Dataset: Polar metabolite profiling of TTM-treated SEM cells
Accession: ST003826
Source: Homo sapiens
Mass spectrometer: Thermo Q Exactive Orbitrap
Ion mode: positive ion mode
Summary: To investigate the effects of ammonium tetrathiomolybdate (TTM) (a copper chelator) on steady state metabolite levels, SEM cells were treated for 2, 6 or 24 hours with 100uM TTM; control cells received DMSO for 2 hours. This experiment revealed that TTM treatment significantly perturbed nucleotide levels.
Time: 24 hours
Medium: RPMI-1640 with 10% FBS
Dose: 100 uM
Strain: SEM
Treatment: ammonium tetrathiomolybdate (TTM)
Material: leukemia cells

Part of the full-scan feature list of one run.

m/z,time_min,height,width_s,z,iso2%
416.083,10.85,3.4e5,30,-,-
372.094,10.85,3.1e5,57,-,-
433.110,10.85,2.5e5,21,-,-
259.046,10.85,2.2e5,24,-,-
317.049,10.85,2.1e5,36,-,-
434.130,10.85,1.8e5,68,-,-
326.073,10.85,1.7e5,13,-,-
343.144,10.85,1.7e5,21,-,-
221.114,10.85,1.6e5,16,-,-
490.121,10.85,1.6e5,50,-,-
416.142,10.85,1.4e5,6,-,-
306.119,10.85,1.4e5,10,-,-
346.114,10.85,1.3e5,35,-,-
432.136,10.85,1.2e5,5,-,-
166.050,10.85,1.2e5,8,-,-
357.042,10.85,1.1e5,8,-,-
369.093,10.85,1.1e5,10,-,-
295.067,10.87,7.7e5,12,-,-
312.093,10.87,7.7e5,20,-,-
228.050,10.87,7.6e5,25,-,-
584.091,10.87,6.6e5,16,1,-
378.104,10.87,5.9e5,55,-,-
265.104,10.87,5.7e5,17,-,-
255.091,10.87,4.7e5,59,-,-
185.045,10.87,4.6e5,17,-,-
231.062,10.87,4.1e5,27,-,-
213.040,10.87,3.4e5,16,-,-
153.066,10.87,2.5e5,42,-,-
155.034,10.87,2.2e5,16,-,-
307.114,10.87,1.8e5,52,-,-
333.094,10.87,1.6e5,67,-,-
384.094,10.87,1.5e5,92,-,-
386.109,10.87,1.1e5,7,-,-
343.066,10.87,1.0e5,17,-,-
141.019,10.89,6.0e5,13,-,-
376.088,10.89,3.9e5,80,-,-
256.046,10.89,2.0e5,41,-,-
265.056,10.89,1.6e5,10,-,-
139.039,10.89,1.6e5,16,-,-
220.046,10.89,1.6e5,20,-,-
125.024,10.89,1.4e5,21,-,-
416.120,10.89,1.3e5,38,-,-
305.049,10.91,7.0e5,15,-,-
231.051,10.91,5.9e5,17,-,-
354.104,10.91,4.8e5,74,-,-
398.073,10.91,4.6e5,19,-,-
398.131,10.91,3.8e5,54,-,-
204.051,10.91,3.2e5,20,-,-
442.065,10.91,3.2e5,21,-,-
260.038,10.91,3.1e5,15,-,-
381.114,10.91,2.9e5,27,-,-
300.093,10.91,2.7e5,13,-,-
339.104,10.91,2.3e5,17,-,-
589.046,10.91,2.2e5,15,-,-
335.039,10.91,1.7e5,27,-,-
386.130,10.91,1.6e5,60,-,-
173.045,10.91,1.4e5,19,-,-
484.131,10.91,1.3e5,73,-,-
252.072,10.93,8.2e5,24,-,-
276.072,10.93,6.5e5,64,-,-
408.115,10.93,5.3e5,56,-,-
422.037,10.93,5.2e5,16,-,-
250.056,10.93,5.1e5,13,-,-
231.012,10.93,4.4e5,20,-,-
279.072,10.93,4.2e5,16,-,-
348.071,10.93,4.0e5,31,-,-
406.099,10.93,3.8e5,72,-,-
226.056,10.93,3.0e5,19,-,-
328.088,10.93,2.7e5,33,-,-
167.034,10.93,2.7e5,29,-,-
337.125,10.93,2.6e5,24,-,-
203.056,10.93,2.4e5,25,-,-
468.137,10.93,2.4e5,69,-,-
285.072,10.93,2.1e5,64,-,-
298.056,10.93,1.7e5,64,-,-
377.120,10.93,1.6e5,96,-,-
171.029,10.93,1.6e5,10,-,-
478.121,10.93,1.6e5,86,-,-
353.119,10.93,1.3e5,25,-,-
349.089,10.93,1.2e5,22,-,-
260.198,10.93,1.1e5,12,-,-
373.077,10.93,1.0e5,14,-,-
306.083,10.95,8.5e5,74,-,-
366.104,10.95,7.9e5,67,-,-
324.093,10.95,7.2e5,67,-,-
177.051,10.95,6.1e5,14,-,-
171.041,10.95,5.7e5,14,-,-
461.142,10.95,4.6e5,20,-,-
360.094,10.95,4.6e5,71,-,-
388.088,10.95,4.1e5,39,-,-
384.115,10.95,4.1e5,62,-,-
390.104,10.95,3.8e5,92,-,-
357.094,10.95,3.7e5,17,-,-
304.067,10.95,3.6e5,66,-,-
436.110,10.95,2.8e5,87,-,-
321.093,10.95,2.6e5,43,-,-
328.067,10.95,2.2e5,91,-,-
452.141,10.95,2.2e5,131,-,-
134.118,10.95,2.1e5,25,-,-
430.099,10.95,2.1e5,95,-,-
392.083,10.95,2.0e5,67,-,-
363.104,10.95,1.9e5,70,-,-
301.067,10.95,1.9e5,32,-,-
369.103,10.95,1.8e5,13,-,-
370.078,10.95,1.8e5,103,-,-
387.104,10.95,1.8e5,73,-,-
513.098,10.95,1.8e5,14,-,-
238.056,10.95,1.7e5,16,-,-
492.137,10.95,1.6e5,9,-,-
510.148,10.95,1.5e5,7,-,-
361.077,10.95,1.5e5,94,-,-
267.072,10.95,1.5e5,9,-,-
476.035,10.95,1.5e5,14,-,-
414.104,10.95,1.5e5,96,-,-
286.103,10.95,1.4e5,12,-,-
406.014,10.95,1.4e5,8,-,-
352.068,10.95,1.3e5,10,-,-
476.105,10.95,1.3e5,61,-,-
282.061,10.95,1.3e5,34,-,-
339.083,10.95,1.3e5,15,-,-
291.131,10.97,5.6e5,14,-,-
496.132,10.97,1.6e5,88,-,-
297.072,10.97,1.5e5,25,-,-
417.115,10.97,1.4e5,84,-,-
325.136,10.97,1.2e5,20,-,-
98.097,10.97,1.0e5,12,-,-
330.083,10.99,4.8e5,66,-,-
291.083,10.99,4.2e5,31,-,-
466.121,10.99,2.4e5,85,-,-
312.072,10.99,2.1e5,78,-,-
438.066,10.99,2.1e5,19,-,-
345.094,10.99,2.0e5,79,-,-
462.126,10.99,1.9e5,80,-,-
444.114,10.99,1.4e5,69,-,-
289.054,11.01,7.6e5,14,-,-
348.093,11.01,5.3e5,100,-,-
299.038,11.01,4.8e5,13,-,-
300.072,11.01,4.0e5,72,-,-
292.067,11.01,3.6e5,58,-,-
358.078,11.01,3.1e5,76,-,-
432.115,11.01,2.3e5,81,-,-
340.067,11.01,1.6e5,59,-,-
482.116,11.01,1.3e5,61,-,-
368.062,11.01,1.1e5,12,-,-
334.078,11.03,5.1e5,70,-,-
424.110,11.03,3.9e5,63,-,-
356.120,11.03,3.5e5,63,-,-
221.077,11.03,2.9e5,54,-,-
447.020,11.03,1.6e5,16,-,-
470.095,11.03,1.3e5,42,-,-
307.078,11.03,1.3e5,8,-,-
364.066,11.05,5.3e5,14,-,-
303.048,11.05,2.7e5,20,-,-
338.176,11.05,1.8e5,23,-,-
372.114,11.05,1.5e5,33,-,-
456.137,11.05,1.5e5,51,-,-
147.092,11.05,1.3e5,9,-,-
240.051,11.07,1.7e5,57,-,-
173.056,11.07,1.5e5,27,-,-
359.071,11.08,3.0e5,17,-,-
247.057,11.08,1.9e5,23,-,-
336.130,11.08,1.5e5,34,-,-
508.132,11.08,1.3e5,54,-,-
140.035,11.08,1.2e5,69,-,-
538.143,11.08,9.5e4,9,-,-
396.115,11.10,5.3e5,72,-,-
255.062,11.10,4.0e5,17,-,-
277.067,11.10,3.1e5,22,-,-
447.126,11.10,2.9e5,20,-,-
414.126,11.10,2.5e5,65,-,-
374.072,11.10,2.2e5,55,-,-
188.056,11.10,2.2e5,34,-,-
379.087,11.10,2.1e5,26,-,-
470.153,11.10,1.7e5,56,-,-
446.094,11.10,1.7e5,75,-,-
141.066,11.10,1.5e5,26,-,-
382.147,11.10,1.5e5,29,-,-
303.119,11.10,1.2e5,7,-,-
261.037,11.10,1.1e5,8,-,-
442.099,11.10,1.1e5,13,-,-
526.142,11.10,1.0e5,9,-,-
146.166,11.10,9.9e4,35,-,-
352.088,11.12,5.2e5,76,-,-
286.055,11.12,4.3e5,30,-,-
283.057,11.12,2.6e5,15,-,-
454.121,11.12,2.4e5,78,-,-
448.110,11.12,2.1e5,76,-,-
347.060,11.12,1.7e5,24,-,-
389.072,11.12,1.7e5,66,-,-
447.076,11.12,1.7e5,29,-,-
472.131,11.12,1.4e5,57,-,-
464.105,11.12,1.4e5,89,-,-
419.131,11.12,9.8e4,7,-,-
249.072,11.14,4.2e5,15,-,-
442.121,11.14,2.2e5,47,-,-
205.082,11.14,1.7e5,10,-,-
319.114,11.14,1.5e5,19,-,-
237.170,11.14,1.4e5,434,-,-
428.083,11.14,1.3e5,58,-,-
427.098,11.14,1.3e5,12,-,-
367.096,11.14,1.3e5,154,-,-
307.114,11.14,1.1e5,8,-,-
112.095,11.14,1.1e5,104,-,-
333.044,11.16,3.7e5,21,-,-
342.104,11.16,2.8e5,45,-,-
419.082,11.16,2.3e5,24,-,-
387.054,11.16,2.0e5,17,-,-
401.071,11.16,1.6e5,37,-,-
268.968,11.16,1.0e5,15,-,-
157.134,11.18,1.3e5,229,-,-
341.219,11.18,1.3e5,9,-,-
617.949,11.18,1.3e5,10,-,-
297.193,11.18,1.3e5,366,-,-
243.098,11.18,1.0e5,9,-,-
346.114,11.18,9.4e4,6,-,-
482.152,11.18,8.6e4,6,-,-
327.082,11.20,2.3e5,19,-,-
381.044,11.22,5.3e5,13,-,-
252.993,11.22,3.6e5,41,-,-
382.099,11.22,3.5e5,82,-,-
243.050,11.22,3.4e5,15,-,-
350.157,11.22,2.6e5,13,-,-
325.077,11.22,2.2e5,14,-,-
261.061,11.22,1.8e5,14,-,-
181.098,11.22,1.8e5,70,-,-
363.152,11.22,1.3e5,8,-,-
170.082,11.22,1.2e5,33,-,-
305.099,11.24,6.3e5,14,-,-
277.104,11.24,3.6e5,14,-,-
329.049,11.24,2.4e5,29,-,-
267.062,11.24,2.1e5,22,-,-
197.045,11.24,9.6e4,9,-,-
482.999,11.24,8.6e4,12,-,-
332.062,11.26,2.4e5,43,-,-
400.110,11.26,1.1e5,60,-,-
404.027,11.28,1.5e5,18,-,-
356.062,11.28,1.4e5,51,-,-
418.099,11.30,2.9e5,76,-,-
379.099,11.30,1.1e5,30,-,-
128.144,11.30,1.1e5,214,-,-
185.064,11.30,9.7e4,66,-,-
168.030,11.30,9.7e4,5,-,-
362.072,11.32,1.9e5,82,-,-
364.115,11.32,1.6e5,6,-,-
213.051,11.32,1.5e5,23,-,-
367.135,11.32,1.3e5,12,-,-
118.065,11.32,8.4e4,9,-,-
411.125,11.34,7.1e5,16,1,-
365.111,11.34,7.0e5,9,-,-
242.642,11.34,2.9e5,20,-,-
344.062,11.34,2.3e5,44,-,-
361.089,11.34,2.3e5,21,-,-
217.046,11.34,1.8e5,12,-,-
393.114,11.34,1.7e5,57,-,-
331.078,11.34,1.7e5,31,-,-
156.030,11.34,1.6e5,69,-,-
354.084,11.34,1.6e5,45,-,-
377.980,11.34,1.1e5,7,-,-
412.088,11.34,1.1e5,31,-,-
470.115,11.34,1.1e5,9,-,-
147.077,11.34,1.0e5,18,-,-
498.148,11.34,9.0e4,19,-,-
288.072,11.36,8.1e5,51,-,-
181.009,11.36,3.2e5,38,-,-
370.099,11.36,2.1e5,59,-,-
154.050,11.36,1.1e5,61,-,-
112.040,11.36,1.1e5,61,-,-
241.046,11.36,1.1e5,12,-,-
331.115,11.36,1.0e5,15,-,-
364.088,11.38,4.0e5,81,-,-
358.099,11.38,1.4e5,29,-,-
346.078,11.40,3.5e5,91,-,-
337.088,11.40,3.2e5,38,-,-
409.098,11.40,2.1e5,28,-,-
245.114,11.40,1.3e5,53,-,-
302.051,11.40,1.2e5,62,-,-
404.141,11.40,1.2e5,18,-,-
310.057,11.40,9.2e4,28,-,-
237.120,11.41,8.4e5,19,-,-
289.067,11.41,2.5e5,16,-,-
363.052,11.41,1.5e5,23,-,-
259.057,11.41,1.3e5,18,-,-
103.131,11.41,9.7e4,211,-,-
391.082,11.41,8.3e4,6,-,-
317.110,11.43,1.1e5,9,-,-
340.081,11.43,1.0e5,5,-,-
368.062,11.43,9.0e4,7,-,-
417.066,11.45,1.1e5,72,-,-
243.135,11.47,1.7e5,56,-,-
295.086,11.47,1.2e5,14,-,-
116.144,11.47,8.5e4,307,-,-
136.062,11.49,2.6e5,8,-,-
261.038,11.49,1.6e5,12,-,-
474.088,11.49,9.7e4,9,-,-
317.050,11.49,8.1e4,13,-,-
164.129,11.51,1.7e5,54,-,-
214.228,11.51,8.4e4,198,-,-
280.067,11.53,4.2e5,53,-,-
243.062,11.53,3.2e5,13,-,-
434.094,11.53,2.2e5,71,-,-
274.068,11.53,1.9e5,15,-,-
303.033,11.53,1.8e5,15,-,-
211.020,11.53,1.5e5,26,-,-
327.152,11.53,1.3e5,25,-,-
364.100,11.53,1.2e5,13,-,-
262.057,11.53,1.2e5,23,-,-
349.089,11.53,1.2e5,21,-,-
303.119,11.53,9.9e4,15,-,-
174.040,11.53,9.9e4,26,-,-
325.054,11.53,9.8e4,9,-,-
472.110,11.53,9.1e4,27,-,-
416.002,11.53,9.0e4,65,-,-
538.143,11.53,8.6e4,11,-,-
301.057,11.53,8.1e4,8,-,-
313.067,11.55,5.6e5,12,-,-
340.089,11.55,3.7e5,20,-,-
319.078,11.55,1.8e5,23,-,-
380.083,11.55,1.8e5,91,-,-
404.083,11.55,1.8e5,84,-,-
452.105,11.55,1.7e5,118,-,-
187.036,11.55,1.7e5,9,-,-
298.077,11.55,1.6e5,32,-,-
405.067,11.55,1.1e5,33,-,-
398.094,11.55,1.1e5,47,-,-
403.099,11.55,1.1e5,54,-,-
301.067,11.55,9.7e4,6,-,-
309.102,11.55,9.3e4,5,-,-
297.072,11.55,9.2e4,12,-,-
348.057,11.57,1.1e5,45,-,-
279.083,11.57,8.4e4,14,-,-
188.092,11.57,8.2e4,14,-,-
253.104,11.59,1.5e5,41,-,-
470.116,11.59,7.9e4,102,-,-
156.991,11.61,1.5e5,13,-,-
255.009,11.61,1.4e5,23,-,-
160.181,11.61,1.3e5,46,-,-
152.071,11.61,8.0e4,8,-,-
123.041,11.63,5.8e5,18,-,-
375.056,11.63,2.2e5,29,-,-
223.046,11.63,2.0e5,12,-,-
443.053,11.63,1.2e5,7,-,-
228.976,11.63,1.1e5,13,-,-
360.056,11.63,1.1e5,66,-,-
442.099,11.63,9.8e4,33,-,-
337.097,11.63,9.4e4,8,-,-
303.072,11.63,8.9e4,14,-,-
318.046,11.65,5.2e5,45,-,-
245.027,11.65,4.0e5,18,-,-
164.067,11.65,3.9e5,14,-,-
240.072,11.65,3.7e5,14,-,-
195.026,11.65,3.4e5,14,-,-
619.168,11.65,2.3e5,15,-,-
174.998,11.65,2.2e5,27,-,-
190.035,11.65,1.4e5,23,-,-
300.036,11.65,1.4e5,26,-,-
383.130,11.65,1.1e5,29,-,-
345.045,11.65,1.0e5,42,-,-
343.078,11.65,1.0e5,9,-,-
125.038,11.65,1.0e5,8,-,-
147.092,11.65,9.4e4,184,-,-
435.125,11.65,9.3e4,11,-,-
247.046,11.65,8.9e4,13,-,-
307.078,11.67,6.2e5,14,-,-
203.151,11.67,3.6e5,25,-,-
158.045,11.67,2.3e5,114,-,-
251.116,11.67,1.8e5,16,-,-
613.161,11.67,1.8e5,15,-,-
181.061,11.67,1.3e5,56,-,-
225.072,11.67,9.4e4,12,-,-
152.035,11.67,9.4e4,35,-,-
122.082,11.67,8.1e4,22,-,-
211.003,11.69,2.0e5,22,-,-
244.082,11.69,8.7e4,13,-,-
314.051,11.71,2.0e5,22,-,-
217.046,11.71,8.7e4,9,-,-
282.119,11.73,9.7e4,29,-,-
216.051,11.75,6.5e5,20,-,-
268.067,11.75,1.6e5,34,-,-
335.109,11.75,9.3e4,27,-,-
538.143,11.75,8.2e4,32,-,-
502.004,11.77,6.4e5,21,1,-
211.108,11.77,5.7e5,53,-,-
506.961,11.77,1.9e5,21,-,-
183.077,11.77,8.5e4,68,-,-
229.032,11.82,1.2e5,8,-,-
245.077,11.82,1.0e5,18,-,-
114.055,11.82,8.2e4,191,-,-
449.093,11.82,8.0e4,13,-,-
207.109,11.84,6.1e5,41,-,-
394.099,11.84,4.0e5,93,-,-
290.051,11.84,3.4e5,28,-,-
249.072,11.84,3.0e5,14,-,-
98.097,11.84,1.0e5,137,-,-
193.035,11.86,3.8e5,13,-,-
444.033,11.86,3.8e5,20,-,-
136.062,11.86,2.8e5,26,-,-
375.104,11.86,2.4e5,21,-,-
175.024,11.86,2.3e5,14,-,-
261.072,11.86,1.6e5,15,-,-
343.067,11.86,1.5e5,47,-,-
